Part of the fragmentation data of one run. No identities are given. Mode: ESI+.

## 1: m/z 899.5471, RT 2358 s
231.093 (4), 249.125 (34), 571.440 (2), 585.443 (6), 589.452 (3), 603.466 (12), 621.366 (4), 731.462 (2), 865.642 (11), 867.517 (58), 868.744 (16), 879.617 (23), 880.800 (24), 881.637 (100), 882.684 (31)

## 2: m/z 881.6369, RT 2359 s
216.990 (8), 231.058 (18), 248.976 (93), 250.133 (3), 305.067 (8), 336.419 (3), 435.491 (12), 449.517 (11), 491.426 (2), 527.412 (2), 529.338 (21), 530.377 (2), 571.534 (12), 583.585 (13), 585.444 (100), 586.517 (16), 601.394 (12), 603.384 (94), 604.436 (11)

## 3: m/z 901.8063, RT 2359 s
231.081 (3), 249.086 (22), 603.456 (2), 733.654 (3), 867.584 (8), 868.907 (6), 869.748 (39), 870.807 (15), 881.636 (15), 883.634 (100), 884.774 (34)

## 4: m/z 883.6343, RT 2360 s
217.058 (8), 231.026 (14), 249.086 (100), 250.188 (5), 295.340 (2), 337.377 (23), 338.779 (5), 357.266 (5), 435.505 (8), 449.462 (12), 491.504 (3), 529.387 (57), 530.350 (15), 569.443 (2), 571.510 (3), 572.567 (3), 583.469 (4), 585.565 (84), 586.559 (20), 603.393 (41), 604.416 (16)

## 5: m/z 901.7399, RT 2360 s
217.041 (2), 231.120 (5), 249.070 (33), 603.594 (4), 604.614 (4), 733.512 (4), 734.762 (3), 867.661 (31), 868.811 (18), 869.746 (43), 870.784 (9), 881.729 (66), 882.878 (44), 883.715 (100), 884.743 (19)

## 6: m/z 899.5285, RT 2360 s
231.112 (3), 249.083 (31), 585.435 (5), 589.427 (2), 603.360 (12), 604.388 (2), 621.482 (4), 865.667 (12), 866.872 (12), 867.723 (45), 868.756 (12), 879.640 (26), 880.884 (22), 881.666 (100), 882.666 (30)

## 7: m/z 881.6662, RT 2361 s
217.040 (5), 231.082 (15), 249.010 (96), 249.954 (3), 305.070 (8), 337.392 (10), 435.506 (12), 436.361 (3), 449.492 (15), 527.403 (3), 529.313 (18), 530.485 (3), 571.411 (14), 572.456 (3), 583.571 (9), 585.462 (100), 586.467 (22), 587.179 (3), 601.374 (11), 602.802 (10), 603.430 (97), 604.519 (16)

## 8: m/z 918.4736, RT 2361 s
271.030 (35), 289.172 (5), 363.148 (12), 453.553 (7), 457.505 (8), 639.546 (2), 641.362 (24), 643.485 (100), 644.519 (4), 649.812 (5), 650.884 (10), 671.831 (27), 672.909 (10), 751.724 (33), 752.668 (14), 807.886 (19), 808.878 (7), 825.687 (2), 887.752 (35), 888.668 (16), 897.914 (2), 899.703 (3), 900.629 (3), 901.684 (19), 902.835 (7)

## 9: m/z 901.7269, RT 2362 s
231.107 (4), 249.097 (28), 603.406 (4), 733.643 (2), 867.675 (10), 869.578 (52), 870.742 (18), 881.682 (20), 882.865 (17), 883.648 (100), 884.671 (46)

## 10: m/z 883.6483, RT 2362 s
217.009 (6), 231.136 (19), 249.138 (100), 250.176 (3), 319.371 (5), 337.298 (29), 357.346 (5), 373.238 (2), 435.373 (6), 449.486 (8), 491.541 (4), 529.368 (61), 530.489 (7), 571.462 (8), 583.382 (2), 585.574 (77), 586.546 (16), 587.515 (3), 603.433 (48), 604.429 (10), 605.532 (4), 653.455 (5)

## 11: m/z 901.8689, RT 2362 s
231.061 (5), 249.031 (25), 733.718 (3), 867.632 (6), 868.678 (10), 869.681 (54), 870.763 (11), 881.617 (14), 882.911 (26), 883.719 (100), 884.774 (20)

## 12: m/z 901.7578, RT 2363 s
231.202 (3), 249.072 (38), 585.413 (2), 603.454 (9), 731.713 (2), 733.636 (3), 867.629 (33), 868.615 (10), 869.698 (40), 870.780 (8), 881.579 (58), 882.745 (30), 883.643 (100), 884.662 (28)

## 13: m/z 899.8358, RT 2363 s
231.142 (5), 249.050 (38), 571.491 (2), 585.555 (4), 589.443 (3), 603.339 (17), 604.450 (3), 621.403 (9), 731.676 (2), 865.728 (20), 866.675 (9), 867.694 (52), 868.641 (20), 869.755 (2), 879.657 (38), 880.818 (28), 881.651 (100), 882.630 (46), 883.729 (4)

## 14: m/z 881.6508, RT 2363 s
216.978 (9), 230.976 (12), 249.068 (93), 250.003 (3), 291.018 (2), 305.080 (7), 336.754 (2), 435.525 (15), 527.535 (3), 529.372 (18), 571.503 (14), 581.459 (5), 583.470 (8), 584.543 (9), 585.499 (100), 586.412 (20), 601.434 (16), 603.488 (99), 604.531 (15), 605.587 (4), 797.264 (2)

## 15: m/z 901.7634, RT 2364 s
231.140 (4), 249.125 (28), 603.362 (3), 733.699 (3), 867.656 (10), 868.583 (6), 869.670 (49), 870.691 (17), 881.591 (21), 882.842 (16), 883.651 (100), 884.771 (42)

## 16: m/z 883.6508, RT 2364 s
217.034 (6), 231.098 (15), 249.071 (100), 305.119 (2), 337.383 (24), 357.379 (4), 435.399 (5), 449.494 (9), 527.582 (2), 529.305 (54), 530.414 (8), 571.584 (5), 585.428 (61), 586.507 (13), 587.520 (2), 603.421 (53), 604.437 (15), 653.599 (7)

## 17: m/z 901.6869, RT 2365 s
217.025 (3), 231.040 (6), 249.130 (36), 585.562 (2), 603.315 (8), 604.671 (3), 653.938 (2), 733.743 (5), 867.614 (42), 868.542 (13), 869.668 (48), 870.718 (19), 881.556 (83), 882.646 (33), 883.650 (100), 884.722 (32)

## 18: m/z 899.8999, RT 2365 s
217.015 (2), 231.095 (5), 249.059 (46), 250.117 (2), 453.473 (2), 585.392 (4), 589.389 (4), 603.321 (18), 604.466 (3), 621.530 (10), 865.663 (19), 866.694 (11), 867.798 (50), 868.709 (17), 869.753 (8), 879.708 (41), 880.855 (37), 881.736 (100), 882.645 (44), 883.686 (16)

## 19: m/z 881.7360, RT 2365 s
217.072 (6), 231.097 (16), 249.093 (87), 250.136 (3), 305.092 (8), 333.367 (4), 334.354 (3), 337.399 (14), 435.358 (13), 436.475 (3), 447.504 (2), 449.494 (10), 492.528 (3), 525.752 (3), 527.427 (3), 529.496 (20), 530.446 (6), 571.351 (12), 583.529 (6), 584.511 (5), 585.410 (100), 586.508 (27), 599.381 (3), 601.396 (10), 603.282 (94), 604.341 (23), 767.556 (2), 823.850 (2)

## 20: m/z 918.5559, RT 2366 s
271.053 (28), 289.158 (6), 363.135 (11), 453.381 (3), 457.482 (7), 639.518 (3), 641.492 (32), 643.466 (100), 644.525 (5), 649.917 (5), 650.850 (4), 669.869 (2), 671.743 (20), 672.658 (8), 733.800 (3), 751.716 (28), 752.846 (12), 807.695 (15), 808.832 (5), 887.732 (30), 888.893 (11), 899.607 (7), 900.829 (3), 901.827 (17), 902.865 (5)

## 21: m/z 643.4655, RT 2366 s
209.097 (13), 271.143 (39), 289.093 (4), 345.165 (3), 363.127 (100), 455.431 (7), 457.462 (24), 475.381 (4), 489.298 (2), 531.523 (9), 611.352 (10), 623.281 (3), 625.433 (12), 641.426 (18)

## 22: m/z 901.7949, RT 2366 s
231.010 (4), 249.120 (36), 603.431 (4), 621.468 (3), 733.691 (5), 867.638 (13), 868.924 (9), 869.763 (58), 870.770 (25), 881.660 (32), 883.175 (51), 883.796 (100), 884.681 (48)

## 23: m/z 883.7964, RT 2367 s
217.028 (7), 231.184 (21), 249.111 (100), 250.122 (2), 305.016 (3), 337.398 (23), 338.363 (7), 339.263 (3), 355.344 (5), 357.415 (9), 435.330 (7), 449.438 (9), 491.512 (3), 529.415 (51), 530.526 (12), 571.414 (3), 583.446 (3), 585.478 (61), 586.513 (18), 603.367 (44), 604.503 (11), 605.556 (2), 653.578 (3)

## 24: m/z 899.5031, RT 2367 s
217.070 (2), 231.100 (5), 249.099 (42), 453.438 (2), 571.379 (2), 585.498 (6), 589.477 (3), 601.399 (2), 603.386 (17), 604.472 (3), 621.394 (9), 731.872 (2), 865.685 (23), 866.876 (19), 867.719 (48), 868.686 (14), 879.714 (52), 880.913 (45), 881.708 (100), 882.752 (26)

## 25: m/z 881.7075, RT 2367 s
216.881 (6), 230.992 (14), 249.120 (100), 305.181 (14), 333.396 (7), 335.397 (9), 337.418 (6), 435.407 (12), 436.470 (3), 449.482 (9), 489.801 (4), 527.256 (3), 529.362 (22), 571.565 (10), 572.428 (4), 581.413 (2), 583.476 (13), 585.425 (97), 586.472 (20), 601.486 (8), 603.375 (96), 604.411 (19), 605.377 (3), 631.821 (2), 727.540 (2), 798.647 (3)

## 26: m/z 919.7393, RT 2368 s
271.061 (27), 289.180 (4), 363.134 (18), 457.434 (6), 641.436 (36), 642.456 (12), 643.437 (100), 644.424 (20), 671.800 (10), 672.831 (6), 673.819 (14), 751.754 (12), 752.725 (6), 753.843 (17), 807.789 (6), 808.767 (3), 809.859 (11), 887.644 (17), 888.682 (5), 889.766 (16), 899.963 (3), 900.904 (7), 901.734 (21), 902.653 (4), 903.803 (10), 917.817 (4)

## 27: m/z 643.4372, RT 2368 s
209.150 (7), 271.094 (28), 289.032 (6), 363.083 (100), 364.003 (3), 455.368 (4), 457.410 (20), 475.385 (5), 531.470 (8), 611.338 (18), 612.426 (2), 623.392 (3), 625.463 (9), 641.608 (14)

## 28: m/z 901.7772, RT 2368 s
217.035 (3), 230.977 (4), 249.109 (43), 603.416 (7), 604.577 (3), 621.445 (2), 733.757 (4), 867.564 (35), 868.635 (14), 869.707 (47), 870.708 (12), 881.606 (69), 882.680 (32), 883.730 (100), 884.755 (27)

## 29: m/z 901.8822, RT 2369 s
231.008 (4), 249.154 (31), 603.506 (3), 733.686 (3), 867.661 (14), 868.729 (8), 869.755 (51), 870.724 (21), 881.612 (27), 882.944 (23), 883.755 (100), 884.706 (43)

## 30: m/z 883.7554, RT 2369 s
217.103 (7), 231.031 (15), 249.092 (100), 250.069 (6), 305.215 (4), 317.349 (2), 357.441 (3), 435.420 (8), 449.524 (7), 450.455 (2), 529.373 (63), 530.362 (3), 571.545 (6), 572.549 (3), 583.712 (4), 585.370 (81), 586.504 (13), 587.518 (3), 601.294 (3), 602.436 (2), 603.467 (45), 604.423 (15), 653.585 (3)

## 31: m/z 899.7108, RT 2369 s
217.059 (2), 231.072 (5), 249.054 (47), 571.362 (2), 585.480 (5), 589.417 (4), 603.291 (15), 604.457 (4), 621.347 (10), 731.738 (3), 865.719 (29), 866.847 (19), 867.713 (48), 868.712 (17), 879.659 (65), 880.892 (46), 881.684 (100), 882.622 (37)

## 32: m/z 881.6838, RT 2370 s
216.894 (6), 231.015 (16), 249.079 (79), 250.077 (4), 277.258 (3), 290.982 (2), 305.165 (7), 335.390 (5), 435.430 (13), 436.534 (3), 449.541 (8), 529.426 (13), 530.497 (3), 571.491 (9), 572.445 (3), 581.389 (6), 583.494 (13), 585.395 (92), 586.473 (22), 601.430 (14), 602.385 (6), 603.484 (100), 604.478 (13)

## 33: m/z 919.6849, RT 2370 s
270.979 (23), 289.041 (4), 363.130 (18), 641.456 (38), 642.657 (13), 643.502 (100), 644.469 (20), 671.736 (11), 672.792 (6), 673.799 (8), 751.657 (11), 752.669 (6), 753.671 (14), 807.704 (4), 809.752 (5), 887.706 (15), 888.828 (8), 889.886 (11), 900.772 (4), 901.754 (17), 902.745 (4), 903.841 (7), 917.742 (2)

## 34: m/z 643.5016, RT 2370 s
209.216 (7), 271.031 (22), 289.000 (3), 345.265 (2), 363.117 (100), 364.129 (3), 395.353 (3), 455.375 (4), 457.490 (14), 475.439 (4), 531.478 (7), 611.410 (12), 625.631 (9), 626.615 (2), 641.443 (8)

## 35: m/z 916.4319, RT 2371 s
271.125 (6), 363.190 (9), 620.327 (3), 621.359 (19), 622.429 (6), 639.448 (20), 641.615 (20), 643.499 (98), 647.671 (11), 648.851 (14), 649.821 (100), 650.832 (29), 669.767 (15), 749.639 (8), 805.767 (9), 821.319 (4), 838.361 (3), 857.390 (5), 867.270 (5), 885.895 (7), 886.811 (5), 895.603 (6), 896.961 (5), 897.639 (47), 898.797 (29), 899.828 (25), 900.858 (8), 913.870 (16)

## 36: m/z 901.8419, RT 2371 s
231.063 (2), 249.029 (25), 603.400 (2), 733.800 (2), 867.706 (9), 869.005 (11), 869.710 (36), 870.695 (15), 881.727 (26), 883.501 (100), 884.683 (34)

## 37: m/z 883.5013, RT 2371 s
217.101 (4), 231.117 (15), 249.174 (100), 250.040 (3), 305.135 (5), 337.326 (33), 357.389 (5), 435.487 (5), 449.421 (9), 529.443 (57), 530.436 (10), 571.324 (4), 583.373 (3), 584.729 (3), 585.378 (69), 586.417 (20), 587.462 (5), 603.317 (59), 604.280 (20), 605.366 (2), 653.676 (2)

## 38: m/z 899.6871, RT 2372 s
217.125 (2), 231.139 (6), 249.052 (51), 571.292 (2), 585.383 (7), 589.453 (3), 603.285 (18), 604.380 (4), 621.498 (11), 731.816 (2), 865.677 (35), 866.785 (22), 867.760 (54), 868.680 (17), 879.683 (70), 880.846 (54), 881.722 (100), 882.744 (39)

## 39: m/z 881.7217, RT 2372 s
217.081 (6), 231.054 (21), 249.006 (100), 250.111 (3), 305.128 (10), 333.379 (6), 337.651 (6), 435.523 (15), 436.457 (3), 449.432 (12), 450.482 (4), 489.168 (3), 529.405 (18), 530.330 (5), 570.855 (3), 571.504 (8), 581.317 (3), 583.398 (10), 584.586 (6), 585.454 (93), 586.498 (23), 599.499 (3), 601.300 (16), 602.878 (12), 603.497 (92), 604.451 (23), 605.387 (3), 632.809 (3)

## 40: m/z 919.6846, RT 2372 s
271.034 (20), 289.055 (3), 363.133 (18), 457.439 (5), 641.355 (42), 642.422 (9), 643.490 (100), 644.605 (22), 671.805 (8), 672.928 (5), 673.930 (7), 751.707 (12), 752.719 (4), 753.810 (10), 807.806 (6), 808.750 (2), 809.876 (5), 887.647 (12), 888.718 (6), 889.764 (10), 901.560 (20), 902.782 (4), 903.820 (6), 917.632 (3)

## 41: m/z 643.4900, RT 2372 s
209.122 (8), 270.998 (29), 289.045 (3), 345.158 (2), 363.091 (100), 364.096 (6), 455.421 (4), 457.456 (16), 458.461 (3), 475.570 (3), 531.466 (4), 611.377 (11), 612.479 (3), 623.496 (2), 625.525 (10), 626.573 (2), 641.381 (12)

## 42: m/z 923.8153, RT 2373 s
270.972 (22), 289.121 (3), 363.186 (3), 457.427 (3), 641.422 (3), 642.661 (7), 643.546 (100), 644.537 (34), 645.535 (7), 673.748 (3), 675.803 (8), 676.837 (3), 753.711 (4), 754.861 (2), 755.820 (14), 756.802 (6), 811.801 (8), 812.849 (4), 888.672 (2), 889.704 (7), 890.914 (5), 891.823 (15), 892.810 (6), 903.912 (3), 905.868 (6), 906.798 (4), 920.727 (25), 921.801 (45)

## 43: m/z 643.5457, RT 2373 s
177.052 (4), 209.121 (20), 239.005 (4), 257.102 (2), 271.131 (100), 272.129 (4), 289.163 (11), 345.048 (2), 363.027 (62), 364.094 (14), 365.064 (4), 455.330 (2), 457.317 (70), 458.455 (21), 459.408 (3), 475.294 (18), 476.467 (5), 477.479 (2), 489.488 (6), 531.490 (21), 532.755 (5), 611.389 (38), 612.497 (13), 625.451 (32), 626.329 (11), 641.498 (4)

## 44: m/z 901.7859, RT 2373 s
231.081 (3), 249.106 (31), 603.402 (3), 621.331 (3), 733.747 (4), 867.608 (14), 868.720 (7), 869.735 (50), 870.763 (20), 881.621 (29), 882.858 (20), 883.764 (100), 884.664 (38)

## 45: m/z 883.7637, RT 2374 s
217.133 (5), 231.136 (18), 249.089 (100), 250.114 (3), 305.147 (3), 319.343 (7), 336.715 (5), 337.398 (29), 338.403 (3), 356.697 (3), 435.388 (13), 449.502 (8), 491.331 (3), 529.305 (58), 530.250 (14), 571.484 (8), 572.517 (4), 583.414 (3), 585.489 (89), 586.493 (20), 587.652 (2), 601.302 (2), 603.390 (62), 604.496 (13), 605.620 (5), 851.713 (2)

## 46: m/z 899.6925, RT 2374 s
217.094 (3), 231.188 (4), 249.162 (45), 453.472 (2), 585.407 (4), 589.388 (4), 603.399 (16), 604.453 (4), 621.387 (11), 622.426 (3), 729.863 (2), 865.730 (38), 866.843 (25), 867.693 (41), 868.752 (16), 879.655 (76), 880.635 (40), 881.620 (100), 882.596 (33)

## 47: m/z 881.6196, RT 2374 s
217.107 (7), 231.182 (18), 249.137 (87), 250.127 (5), 277.251 (2), 291.076 (3), 305.073 (11), 435.446 (12), 449.511 (11), 450.483 (2), 525.355 (3), 527.486 (3), 529.428 (14), 571.520 (10), 572.675 (3), 581.388 (3), 583.370 (14), 584.470 (5), 585.502 (78), 586.515 (14), 599.492 (2), 601.352 (14), 602.367 (6), 603.427 (100), 604.580 (13), 605.464 (4)

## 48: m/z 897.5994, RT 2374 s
231.116 (3), 249.168 (27), 585.447 (3), 589.348 (2), 601.397 (4), 603.370 (8), 621.398 (4), 863.741 (2), 865.711 (46), 866.782 (17), 877.713 (3), 879.657 (100), 880.672 (35)

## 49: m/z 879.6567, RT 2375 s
217.044 (7), 231.158 (18), 249.107 (93), 305.115 (14), 315.360 (3), 333.415 (20), 435.456 (11), 449.467 (7), 525.416 (4), 529.502 (14), 571.519 (12), 581.407 (8), 583.402 (24), 584.387 (3), 585.524 (78), 586.533 (12), 599.448 (9), 601.275 (32), 602.356 (7), 603.408 (100), 604.486 (18), 631.718 (4), 741.604 (4), 753.632 (2), 767.650 (3), 797.529 (8), 798.835 (2), 861.616 (4)

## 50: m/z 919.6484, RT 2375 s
271.023 (18), 289.119 (3), 363.099 (22), 457.471 (4), 639.391 (2), 641.446 (54), 642.670 (18), 643.488 (100), 644.423 (21), 671.747 (8), 672.706 (3), 673.792 (5), 751.670 (10), 752.736 (5), 753.817 (8), 807.727 (5), 808.720 (2), 809.878 (5), 887.831 (10), 888.746 (5), 889.711 (8), 900.970 (3), 901.718 (12), 902.801 (4), 903.791 (4), 917.620 (4)

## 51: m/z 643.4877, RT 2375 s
209.061 (7), 271.044 (23), 363.149 (100), 364.088 (5), 455.237 (3), 457.413 (12), 475.432 (3), 531.521 (5), 611.436 (8), 623.442 (2), 625.502 (6), 641.430 (9)

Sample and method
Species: Halalkaliarchaeum desulfuricum
Mass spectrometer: LTQ XL
Preparation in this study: Freeze-dried biomass extracted by modified Bligh-Dyer, redissolved in hexane:isopropanol:water, analysed by normal-phase HPLC-ion trap MS (LTQ XL).
Study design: Intact polar lipids of halo(alkali)philic archaea from hypersaline lakes were profiled, one run per strain. The design is a survey of lipid composition across species, with no experimental treatment.
Setting: hypersaline lake isolate
Material: archaeal biomass lipid extract
Study: Lipidome of archaea From Hypersaline Lakes2
Keywords: amylolytic natronoarchaea, sulfur-respiring haloarchaea, hypersaline lakes, lipids, archaea
